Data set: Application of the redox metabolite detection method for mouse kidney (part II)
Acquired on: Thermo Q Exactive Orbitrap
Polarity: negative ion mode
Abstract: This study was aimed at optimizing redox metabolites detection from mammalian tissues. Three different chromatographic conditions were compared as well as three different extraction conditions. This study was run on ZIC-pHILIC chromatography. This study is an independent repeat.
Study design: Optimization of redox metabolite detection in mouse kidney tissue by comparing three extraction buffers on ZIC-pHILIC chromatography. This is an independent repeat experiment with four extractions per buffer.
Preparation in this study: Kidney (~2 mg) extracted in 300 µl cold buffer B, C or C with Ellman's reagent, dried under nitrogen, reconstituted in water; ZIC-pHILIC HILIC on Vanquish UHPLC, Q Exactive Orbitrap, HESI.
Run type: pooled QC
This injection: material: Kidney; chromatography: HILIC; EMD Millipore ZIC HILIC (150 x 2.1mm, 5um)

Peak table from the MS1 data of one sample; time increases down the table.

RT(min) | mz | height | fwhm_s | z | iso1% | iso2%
8.89 | 468.089 | 1.1e5 | 9 | - | - | -
8.89 | 520.036 | 1.1e5 | 4 | - | - | -
8.89 | 234.992 | 9.4e4 | 4 | - | - | -
8.89 | 288.917 | 9.3e4 | 4 | - | - | -
8.89 | 250.145 | 8.2e4 | 7 | - | - | -
8.91 | 99.009 | 5.1e5 | 32 | - | - | -
8.91 | 339.057 | 4.0e5 | 13 | - | - | -
8.91 | 115.040 | 2.7e5 | 7 | - | - | -
8.91 | 300.085 | 2.0e5 | 9 | - | - | -
8.91 | 282.093 | 1.0e5 | 4 | - | - | -
8.91 | 283.031 | 1.0e5 | 3 | - | - | -
8.91 | 259.007 | 9.5e4 | 4 | - | - | -
8.91 | 395.037 | 8.6e4 | 4 | - | - | -
8.94 | 470.061 | 4.6e5 | 13 | - | - | -
8.94 | 78.959 | 3.3e5 | 9 | - | - | -
8.94 | 96.977 | 2.9e5 | 19 | - | - | -
8.94 | 316.117 | 2.2e5 | 9 | - | - | -
8.94 | 362.051 | 1.4e5 | 6 | - | - | -
8.94 | 366.041 | 1.2e5 | 4 | - | - | -
8.94 | 386.122 | 1.1e5 | 4 | - | - | -
8.96 | 257.099 | 5.1e5 | 8 | - | - | -
8.96 | 192.988 | 4.3e5 | 12 | - | - | -
8.96 | 189.004 | 3.6e5 | 16 | - | - | -
8.96 | 125.001 | 3.3e5 | 9 | - | - | -
8.96 | 181.027 | 3.2e5 | 7 | - | - | -
8.96 | 153.997 | 2.6e5 | 6 | - | - | -
8.96 | 630.144 | 2.6e5 | 10 | 1 | 63 | -
8.96 | 513.198 | 1.5e5 | 9 | - | - | -
8.96 | 302.136 | 1.4e5 | 12 | - | - | -
8.96 | 447.139 | 1.3e5 | 6 | - | - | -
8.96 | 521.080 | 1.2e5 | 6 | - | - | -
8.98 | 230.020 | 4.2e5 | 4 | - | - | -
8.98 | 125.006 | 3.6e5 | 6 | - | - | -
8.98 | 235.170 | 2.0e5 | 7 | - | - | -
8.98 | 351.035 | 1.8e5 | 4 | - | - | -
8.98 | 253.217 | 1.7e5 | 4 | - | - | -
9.01 | 241.072 | 4.7e5 | 12 | - | - | -
9.01 | 245.114 | 3.9e5 | 11 | - | - | -
9.01 | 228.081 | 3.8e5 | 15 | - | - | -
9.01 | 328.117 | 3.1e5 | 13 | - | - | -
9.01 | 283.264 | 2.2e5 | 4 | - | - | -
9.01 | 383.048 | 2.1e5 | 4 | - | - | -
9.01 | 575.200 | 2.1e5 | 4 | - | - | -
9.01 | 286.920 | 2.0e5 | 4 | - | - | -
9.01 | 302.101 | 1.4e5 | 10 | - | - | -
9.03 | 689.234 | 1.2e5 | 13 | 1 | 30 | -
9.03 | 442.125 | 5.2e4 | 13 | - | - | -
9.03 | 434.133 | 4.3e5 | 8 | - | - | -
9.03 | 431.120 | 2.8e5 | 13 | - | - | -
9.05 | 678.139 | 4.6e4 | 16 | - | - | -
9.06 | 524.092 | 4.4e5 | 6 | - | - | -
9.06 | 436.160 | 3.3e5 | 13 | - | - | -
9.06 | 143.035 | 2.7e5 | 7 | - | - | -
9.06 | 318.077 | 2.6e5 | 9 | - | - | -
9.06 | 693.122 | 2.6e5 | 12 | 1 | 23 | -
9.06 | 404.114 | 2.5e5 | 4 | - | - | -
9.06 | 389.014 | 1.4e5 | 4 | - | - | -
9.08 | 682.161 | 1.0e5 | 13 | 1 | 25 | -
9.08 | 134.047 | 4.7e5 | 16 | - | - | -
9.08 | 127.004 | 4.3e5 | 19 | - | - | -
9.08 | 544.070 | 2.2e5 | 16 | 1 | 9 | -
9.08 | 325.185 | 1.6e5 | 4 | - | - | -
9.10 | 346.034 | 1.1e5 | 15 | - | - | -
9.10 | 351.075 | 6.8e4 | 7 | - | - | -
9.10 | 493.053 | 2.7e5 | 6 | - | - | -
9.10 | 75.009 | 2.6e5 | 7 | - | - | -
9.10 | 346.078 | 2.1e5 | 10 | - | - | -
9.10 | 233.155 | 2.0e5 | 4 | - | - | -
9.12 | 346.074 | 7.7e4 | 16 | - | - | -
9.13 | 174.998 | 5.0e5 | 15 | - | - | -
9.13 | 116.007 | 4.6e5 | 20 | - | - | -
9.13 | 368.038 | 4.5e5 | 6 | - | - | -
9.13 | 79.957 | 4.5e5 | 13 | - | - | -
9.13 | 374.042 | 3.7e5 | 25 | - | - | -
9.13 | 251.018 | 3.6e5 | 6 | - | - | -
9.13 | 506.124 | 1.8e5 | 10 | - | - | -
9.13 | 299.032 | 1.8e5 | 7 | - | - | -
9.13 | 316.035 | 1.7e5 | 6 | - | - | -
9.13 | 353.097 | 1.5e5 | 4 | - | - | -
9.13 | 392.052 | 1.3e5 | 3 | - | - | -
9.15 | 596.086 | 6.4e4 | 10 | - | - | -
9.15 | 473.066 | 4.8e4 | 13 | - | - | -
9.15 | 499.052 | 4.0e5 | 9 | - | - | -
9.15 | 196.984 | 2.7e5 | 7 | - | - | -
9.15 | 393.048 | 2.2e5 | 4 | - | - | -
9.15 | 237.124 | 1.9e5 | 4 | - | - | -
9.15 | 324.017 | 1.6e5 | 4 | - | - | -
9.15 | 389.014 | 1.6e5 | 4 | - | - | -
9.15 | 437.020 | 1.4e5 | 12 | - | - | -
9.15 | 241.217 | 1.3e5 | 4 | - | - | -
9.18 | 201.021 | 5.1e5 | 22 | - | - | -
9.18 | 302.044 | 4.1e5 | 10 | - | - | -
9.18 | 363.040 | 4.0e5 | 13 | 1 | 8 | -
9.18 | 333.068 | 3.9e5 | 3 | - | - | -
9.18 | 278.002 | 1.7e5 | 10 | - | - | -
9.18 | 259.007 | 1.5e5 | 4 | - | - | -
9.18 | 286.978 | 1.3e5 | 4 | - | - | -
9.18 | 436.024 | 1.2e5 | 4 | - | - | -
9.20 | 624.068 | 5.5e4 | 10 | - | - | -
9.20 | 456.087 | 3.9e5 | 26 | - | - | -
9.20 | 229.977 | 2.5e5 | 11 | - | - | -
9.20 | 72.993 | 1.8e5 | 9 | - | - | -
9.20 | 234.991 | 1.5e5 | 4 | - | - | -
9.20 | 256.236 | 1.2e5 | 6 | - | - | -
9.20 | 535.074 | 9.5e4 | 3 | - | - | -
9.20 | 682.134 | 8.7e4 | 3 | - | - | -
9.23 | 261.149 | 1.6e5 | 6 | - | - | -
9.23 | 235.170 | 1.4e5 | 4 | - | - | -
9.23 | 542.059 | 1.4e5 | 12 | - | - | -
9.23 | 337.996 | 1.3e5 | 6 | - | - | -
9.23 | 393.013 | 1.1e5 | 15 | - | - | -
9.23 | 263.957 | 9.8e4 | 4 | - | - | -
9.23 | 378.073 | 8.5e4 | 7 | - | - | -
9.23 | 501.217 | 8.4e4 | 6 | - | - | -
9.23 | 543.015 | 8.4e4 | 4 | - | - | -
9.23 | 250.145 | 7.7e4 | 4 | - | - | -
9.25 | 227.202 | 2.4e5 | 15 | - | - | -
9.25 | 521.034 | 1.4e5 | 12 | - | - | -
9.25 | 273.000 | 1.2e5 | 6 | - | - | -
9.25 | 411.984 | 1.0e5 | 6 | - | - | -
9.25 | 224.083 | 9.2e4 | 4 | - | - | -
9.25 | 457.090 | 8.4e4 | 11 | - | - | -
9.25 | 463.001 | 8.0e4 | 4 | - | - | -
9.25 | 396.020 | 6.3e4 | 4 | - | - | -
9.25 | 625.072 | 6.1e4 | 4 | - | - | -
9.27 | 164.000 | 5.1e5 | 10 | - | - | -
9.27 | 253.002 | 4.5e5 | 3 | - | - | -
9.27 | 161.046 | 3.7e5 | 18 | - | - | -
9.27 | 339.057 | 3.6e5 | 6 | - | - | -
9.27 | 349.042 | 2.5e5 | 5 | - | - | -
9.27 | 108.012 | 2.5e5 | 7 | - | - | -
9.27 | 379.069 | 2.2e5 | 10 | - | - | -
9.27 | 319.048 | 2.1e5 | 4 | - | - | -
9.27 | 166.054 | 2.0e5 | 10 | - | - | -
9.27 | 316.991 | 1.9e5 | 4 | - | - | -
9.27 | 80.965 | 1.9e5 | 28 | - | - | -
9.27 | 325.185 | 1.7e5 | 4 | - | - | -
9.27 | 123.902 | 1.6e5 | 66 | - | - | -
9.27 | 234.992 | 1.4e5 | 4 | - | - | -
9.27 | 265.020 | 1.3e5 | 6 | - | - | -
9.27 | 175.043 | 1.3e5 | 6 | - | - | -
9.27 | 238.020 | 1.2e5 | 3 | - | - | -
9.27 | 333.077 | 1.2e5 | 13 | - | - | -
9.27 | 311.063 | 1.1e5 | 4 | - | - | -
9.27 | 376.041 | 1.1e5 | 4 | - | - | -
9.27 | 391.033 | 1.0e5 | 4 | - | - | -
9.27 | 158.127 | 9.7e4 | 295 | - | - | -
9.27 | 339.200 | 9.6e4 | 4 | - | - | -
9.27 | 340.126 | 9.6e4 | 7 | - | - | -
9.27 | 282.252 | 9.5e4 | 6 | - | - | -
9.27 | 259.007 | 9.3e4 | 4 | - | - | -
9.27 | 337.078 | 9.2e4 | 11 | - | - | -
9.27 | 323.025 | 9.1e4 | 13 | - | - | -
9.27 | 469.018 | 8.8e4 | 10 | - | - | -
9.27 | 520.036 | 8.6e4 | 6 | - | - | -
9.27 | 297.047 | 7.8e4 | 6 | - | - | -
9.27 | 321.014 | 7.6e4 | 9 | - | - | -
9.27 | 273.092 | 7.6e4 | 4 | - | - | -
9.27 | 304.070 | 7.1e4 | 3 | - | - | -
9.27 | 229.971 | 6.8e4 | 4 | - | - | -
9.27 | 458.082 | 4.6e4 | 4 | - | - | -
9.30 | 127.051 | 3.5e5 | 12 | - | - | -
9.30 | 124.013 | 2.5e5 | 9 | - | - | -
9.30 | 73.569 | 2.3e5 | 13 | - | - | -
9.30 | 386.066 | 1.5e5 | 5 | 1 | 38 | -
9.30 | 73.568 | 1.4e5 | 13 | - | - | -
9.30 | 311.169 | 1.4e5 | 9 | - | - | -
9.30 | 235.170 | 1.4e5 | 8 | - | - | -
9.30 | 418.001 | 1.2e5 | 6 | - | - | -
9.30 | 364.089 | 7.3e4 | 4 | - | - | -
9.30 | 404.014 | 5.8e4 | 4 | - | - | -
9.30 | 299.032 | 5.4e4 | 3 | - | - | -
9.30 | 305.136 | 4.6e4 | 9 | - | - | -
9.32 | 371.083 | 3.3e5 | 12 | 1 | 22 | 2
9.32 | 96.977 | 2.6e5 | 12 | - | - | -
9.32 | 161.009 | 1.4e5 | 73 | - | - | -
9.32 | 121.041 | 1.2e5 | 9 | - | - | -
9.32 | 284.267 | 5.1e4 | 4 | - | - | -
9.32 | 234.158 | 4.8e4 | 4 | - | - | -
9.32 | 116.983 | 4.6e4 | 6 | - | - | -
9.32 | 223.076 | 4.5e4 | 6 | - | - | -
9.35 | 188.056 | 3.3e5 | 13 | - | - | -
9.35 | 241.217 | 1.2e5 | 11 | - | - | -
9.35 | 279.233 | 6.0e4 | 9 | - | - | -
9.35 | 662.606 | 5.3e4 | 4 | - | - | -
9.37 | 292.059 | 9.9e4 | 11 | - | - | -
9.37 | 558.065 | 7.7e4 | 12 | - | - | -
9.37 | 343.076 | 7.3e4 | 11 | - | - | -
9.37 | 131.046 | 4.4e5 | 16 | - | - | -
9.37 | 684.088 | 2.2e5 | 13 | 1 | 29 | -
9.37 | 167.044 | 2.1e5 | 13 | - | - | -
9.37 | 366.068 | 9.6e4 | 17 | - | - | -
9.37 | 299.100 | 8.9e4 | 8 | - | - | -
9.37 | 74.993 | 8.7e4 | 21 | - | - | -
9.37 | 682.132 | 7.7e4 | 12 | - | - | -
9.37 | 188.104 | 7.4e4 | 9 | - | - | -
9.37 | 297.153 | 5.7e4 | 9 | - | - | -
9.37 | 239.060 | 5.2e4 | 6 | - | - | -
9.37 | 372.032 | 4.7e4 | 4 | - | - | -
9.39 | 335.065 | 3.1e5 | 12 | - | - | -
9.40 | 172.958 | 2.7e5 | 7 | - | - | -
9.40 | 93.035 | 1.6e5 | 159 | - | - | -
9.40 | 251.052 | 1.5e5 | 37 | - | - | -
9.40 | 129.056 | 1.4e5 | 202 | - | - | -
9.40 | 562.037 | 1.2e5 | 10 | - | - | -
9.40 | 321.047 | 9.5e4 | 18 | - | - | -
9.40 | 275.125 | 7.1e4 | 10 | - | - | -
9.40 | 114.936 | 6.7e4 | 15 | - | - | -
9.40 | 465.028 | 6.6e4 | 12 | - | - | -
9.40 | 149.097 | 5.4e4 | 18 | - | - | -
9.40 | 535.027 | 5.0e4 | 16 | - | - | -
9.42 | 99.009 | 2.2e5 | 6 | - | - | -
9.42 | 295.885 | 1.6e5 | 10 | - | - | -
9.42 | 187.109 | 1.6e5 | 16 | - | - | -
9.42 | 231.099 | 1.4e5 | 12 | - | - | -
9.42 | 341.109 | 1.3e5 | 11 | - | - | -
9.42 | 478.069 | 6.8e4 | 12 | - | - | -
9.42 | 171.066 | 6.4e4 | 12 | - | - | -
9.42 | 133.087 | 6.2e4 | 10 | - | - | -
9.42 | 127.076 | 4.6e4 | 13 | - | - | -
9.42 | 265.083 | 4.6e4 | 8 | - | - | -
9.42 | 397.018 | 4.5e4 | 9 | - | - | -
9.45 | 226.996 | 9.9e4 | 12 | - | - | -
9.45 | 137.941 | 6.7e4 | 6 | - | - | -
9.45 | 223.109 | 5.6e4 | 6 | - | - | -
9.45 | 135.045 | 5.4e4 | 16 | - | - | -
9.45 | 267.099 | 5.0e4 | 5 | - | - | -
9.45 | 206.950 | 5.0e4 | 10 | - | - | -
9.45 | 276.992 | 5.0e4 | 9 | - | - | -
9.45 | 187.098 | 5.0e4 | 9 | - | - | -
9.45 | 113.061 | 4.5e4 | 9 | - | - | -
9.47 | 175.017 | 4.7e5 | 12 | - | - | -
9.47 | 353.054 | 2.3e5 | 19 | - | - | -
9.47 | 102.056 | 1.9e5 | 7 | - | - | -
9.47 | 156.943 | 1.8e5 | 21 | - | - | -
9.47 | 121.041 | 1.3e5 | 28 | - | - | -
9.47 | 154.947 | 1.0e5 | 15 | - | - | -
9.47 | 140.978 | 9.9e4 | 13 | - | - | -
9.47 | 222.915 | 9.3e4 | 9 | - | - | -
9.47 | 325.097 | 6.6e4 | 9 | 1 | 8 | -
9.47 | 228.932 | 6.5e4 | 9 | - | - | -
9.47 | 269.964 | 5.4e4 | 9 | - | - | -
9.47 | 112.999 | 5.4e4 | 12 | - | - | -
9.47 | 185.082 | 5.1e4 | 7 | - | - | -
9.47 | 389.034 | 5.1e4 | 4 | - | - | -
9.47 | 235.121 | 5.0e4 | 22 | - | - | -
9.47 | 297.010 | 4.7e4 | 4 | - | - | -
9.49 | 254.015 | 1.2e5 | 16 | 1 | 17 | -
9.49 | 258.921 | 7.6e4 | 13 | - | - | -
9.50 | 122.968 | 2.1e5 | 15 | - | - | -
9.50 | 116.960 | 1.5e5 | 53 | - | - | -
9.50 | 188.940 | 1.5e5 | 10 | - | - | -
9.52 | 330.980 | 5.2e4 | 12 | - | - | -
9.52 | 354.057 | 4.6e4 | 10 | - | - | -
9.52 | 324.094 | 4.1e5 | 15 | - | - | -
9.52 | 273.992 | 1.2e5 | 9 | - | - | -
9.52 | 204.913 | 5.8e4 | 9 | - | - | -
9.52 | 276.932 | 5.0e4 | 10 | - | - | -
9.54 | 344.060 | 1.3e5 | 13 | - | - | -
9.55 | 293.043 | 1.7e5 | 5 | - | - | -
9.55 | 217.083 | 1.7e5 | 13 | - | - | -
9.55 | 315.025 | 7.1e4 | 7 | - | - | -
9.55 | 185.155 | 6.7e4 | 19 | - | - | -
9.55 | 173.958 | 5.9e4 | 13 | - | - | -
9.55 | 91.040 | 5.7e4 | 16 | - | - | -
9.55 | 200.056 | 5.5e4 | 6 | - | - | -
9.55 | 355.980 | 5.2e4 | 10 | - | - | -
9.55 | 169.087 | 4.9e4 | 12 | - | - | -
9.55 | 328.925 | 4.5e4 | 12 | - | - | -
9.57 | 279.939 | 4.7e4 | 15 | - | - | -
9.57 | 208.020 | 3.1e5 | 18 | - | - | -
9.57 | 261.109 | 1.5e5 | 15 | - | - | -
9.57 | 241.996 | 9.7e4 | 9 | - | - | -
9.57 | 382.101 | 9.5e4 | 13 | - | - | -
9.57 | 198.954 | 9.1e4 | 82 | - | - | -
9.57 | 366.042 | 8.2e4 | 7 | - | - | -
9.57 | 232.925 | 6.8e4 | 10 | - | - | -
9.57 | 307.968 | 6.6e4 | 7 | - | - | -
9.57 | 125.900 | 5.1e4 | 13 | - | - | -
9.59 | 497.163 | 6.3e4 | 13 | 1 | 44 | -
9.60 | 237.125 | 1.8e5 | 36 | - | - | -
9.60 | 98.025 | 8.1e4 | 10 | - | - | -
9.60 | 302.002 | 7.0e4 | 9 | - | - | -
9.60 | 133.087 | 6.9e4 | 7 | - | - | -
9.60 | 375.019 | 6.5e4 | 10 | - | - | -
9.60 | 337.052 | 6.3e4 | 12 | - | - | -
9.60 | 166.029 | 6.1e4 | 12 | - | - | -
9.60 | 118.041 | 6.1e4 | 16 | - | - | -
9.60 | 154.087 | 6.0e4 | 9 | - | - | -
9.60 | 393.021 | 5.2e4 | 6 | - | - | -
9.60 | 172.970 | 4.7e4 | 9 | - | - | -
9.60 | 401.058 | 4.5e4 | 3 | - | - | -
9.62 | 76.970 | 4.9e5 | 67 | - | - | -
9.62 | 78.959 | 3.4e5 | 7 | - | - | -
9.62 | 280.020 | 2.5e5 | 9 | - | - | -
9.62 | 96.977 | 2.5e5 | 13 | - | - | -
9.62 | 131.035 | 1.7e5 | 22 | - | - | -
9.62 | 335.074 | 1.7e5 | 11 | - | - | -
9.62 | 356.976 | 1.5e5 | 23 | - | - | -
9.62 | 250.020 | 1.5e5 | 9 | - | - | -
9.62 | 184.002 | 1.2e5 | 19 | - | - | -
9.62 | 331.056 | 1.1e5 | 9 | - | - | -
9.62 | 528.081 | 9.3e4 | 4 | - | - | -
9.62 | 353.038 | 8.7e4 | 12 | - | - | -
9.62 | 96.985 | 8.5e4 | 33 | - | - | -
9.62 | 322.078 | 7.1e4 | 7 | - | - | -
9.62 | 223.994 | 7.1e4 | 8 | - | - | -
9.62 | 522.063 | 6.0e4 | 7 | - | - | -
9.62 | 323.062 | 6.0e4 | 13 | - | - | -
9.62 | 162.041 | 5.0e4 | 12 | - | - | -
9.62 | 382.063 | 4.6e4 | 15 | - | - | -
9.62 | 544.071 | 4.5e4 | 15 | - | - | -
9.65 | 321.131 | 4.3e5 | 14 | 1 | 15 | -
9.65 | 338.074 | 4.2e5 | 14 | 1 | 12 | -
9.65 | 225.099 | 4.0e5 | 11 | 1 | 14 | -
9.65 | 104.035 | 3.4e5 | 19 | - | - | -
9.65 | 103.999 | 2.5e5 | 63 | - | - | -
9.65 | 331.047 | 2.5e5 | 10 | 1 | 16 | -
9.65 | 147.043 | 2.3e5 | 15 | - | - | -
9.65 | 353.028 | 1.7e5 | 12 | - | - | -
9.65 | 171.103 | 1.3e5 | 171 | - | - | -
9.65 | 188.963 | 1.1e5 | 10 | - | - | -
9.65 | 265.148 | 1.1e5 | 21 | - | - | -
9.65 | 350.073 | 9.7e4 | 9 | - | - | -
9.65 | 360.056 | 8.6e4 | 13 | - | - | -
9.65 | 319.079 | 7.7e4 | 4 | - | - | -
9.65 | 133.014 | 7.5e4 | 21 | - | - | -
9.65 | 327.997 | 7.4e4 | 7 | - | - | -
9.65 | 177.041 | 7.3e4 | 6 | - | - | -
9.65 | 506.099 | 6.9e4 | 9 | - | - | -
9.65 | 277.057 | 6.8e4 | 16 | - | - | -
9.65 | 278.947 | 6.4e4 | 10 | - | - | -
9.65 | 251.004 | 5.4e4 | 13 | - | - | -
9.65 | 187.025 | 4.9e4 | 9 | - | - | -
9.65 | 361.981 | 4.6e4 | 7 | - | - | -
9.65 | 313.058 | 4.6e4 | 6 | - | - | -
9.65 | 227.071 | 4.5e4 | 4 | - | - | -
9.67 | 202.004 | 3.1e5 | 16 | - | - | -
9.67 | 426.065 | 1.4e5 | 13 | 1 | 5 | -
9.67 | 130.051 | 1.2e5 | 13 | - | - | -
9.67 | 186.026 | 1.1e5 | 16 | - | - | -
9.67 | 330.131 | 9.5e4 | 6 | - | - | -
9.67 | 370.047 | 8.8e4 | 10 | - | - | -
9.67 | 264.109 | 8.7e4 | 12 | - | - | -
9.67 | 142.999 | 8.1e4 | 19 | - | - | -
9.67 | 574.102 | 7.5e4 | 9 | - | - | -
9.67 | 258.038 | 7.5e4 | 5 | - | - | -
9.67 | 119.050 | 7.0e4 | 21 | - | - | -
9.67 | 266.005 | 6.0e4 | 13 | - | - | -
9.67 | 172.025 | 5.8e4 | 7 | - | - | -
9.67 | 266.940 | 5.6e4 | 9 | - | - | -
9.67 | 449.056 | 5.3e4 | 10 | - | - | -
9.67 | 285.082 | 4.9e4 | 10 | - | - | -
9.67 | 361.046 | 4.9e4 | 7 | - | - | -
9.67 | 285.002 | 4.6e4 | 6 | - | - | -
9.70 | 80.965 | 2.1e5 | 7 | - | - | -
9.70 | 405.066 | 2.0e5 | 10 | - | - | -
9.70 | 320.011 | 1.7e5 | 10 | - | - | -
9.70 | 292.067 | 1.1e5 | 3 | - | - | -
9.70 | 103.040 | 7.3e4 | 9 | - | - | -
9.70 | 239.140 | 7.3e4 | 24 | - | - | -
9.70 | 72.970 | 6.7e4 | 24 | - | - | -
9.70 | 568.086 | 5.1e4 | 9 | - | - | -
9.70 | 334.076 | 4.7e4 | 4 | - | - | -
9.72 | 146.041 | 3.1e5 | 7 | - | - | -
9.72 | 78.959 | 2.8e5 | 6 | - | - | -
9.72 | 390.081 | 2.5e5 | 13 | 1 | 16 | -
9.72 | 320.063 | 2.3e5 | 12 | 1 | 15 | -
9.72 | 451.087 | 2.0e5 | 10 | - | - | -
9.72 | 152.060 | 1.9e5 | 13 | - | - | -
9.72 | 146.054 | 1.6e5 | 9 | - | - | -
9.72 | 560.083 | 1.4e5 | 12 | 1 | 24 | -
9.72 | 361.102 | 1.2e5 | 7 | - | - | -
9.72 | 88.004 | 1.2e5 | 98 | - | - | -
9.72 | 318.023 | 8.8e4 | 12 | - | - | -
9.72 | 388.014 | 7.7e4 | 12 | - | - | -
9.72 | 522.171 | 7.6e4 | 7 | - | - | -
9.72 | 428.059 | 7.3e4 | 4 | - | - | -
9.72 | 135.045 | 7.1e4 | 34 | - | - | -
9.72 | 546.127 | 6.7e4 | 6 | - | - | -
9.72 | 552.119 | 6.7e4 | 9 | - | - | -
9.72 | 215.046 | 6.0e4 | 6 | - | - | -
9.72 | 353.084 | 5.1e4 | 12 | - | - | -
9.72 | 431.031 | 4.8e4 | 4 | - | - | -
9.74 | 429.105 | 2.5e5 | 10 | - | - | -
9.74 | 627.125 | 5.1e4 | 9 | 1 | 15 | -
9.74 | 260.089 | 1.3e5 | 9 | - | - | -
9.74 | 323.048 | 1.2e5 | 7 | - | - | -
9.74 | 229.959 | 7.8e4 | 31 | - | - | -
9.74 | 348.024 | 7.6e4 | 3 | - | - | -
9.74 | 122.025 | 6.8e4 | 10 | - | - | -
9.74 | 315.069 | 6.7e4 | 12 | - | - | -
9.74 | 110.025 | 5.5e4 | 28 | - | - | -
9.74 | 399.048 | 5.3e4 | 7 | - | - | -
9.74 | 317.040 | 5.2e4 | 7 | - | - | -
9.74 | 155.071 | 4.8e4 | 9 | - | - | -
9.74 | 145.999 | 4.7e4 | 7 | - | - | -
9.74 | 406.077 | 4.7e4 | 10 | - | - | -
9.77 | 301.066 | 5.1e5 | 9 | 1 | 14 | -
9.77 | 161.046 | 2.5e5 | 16 | - | - | -
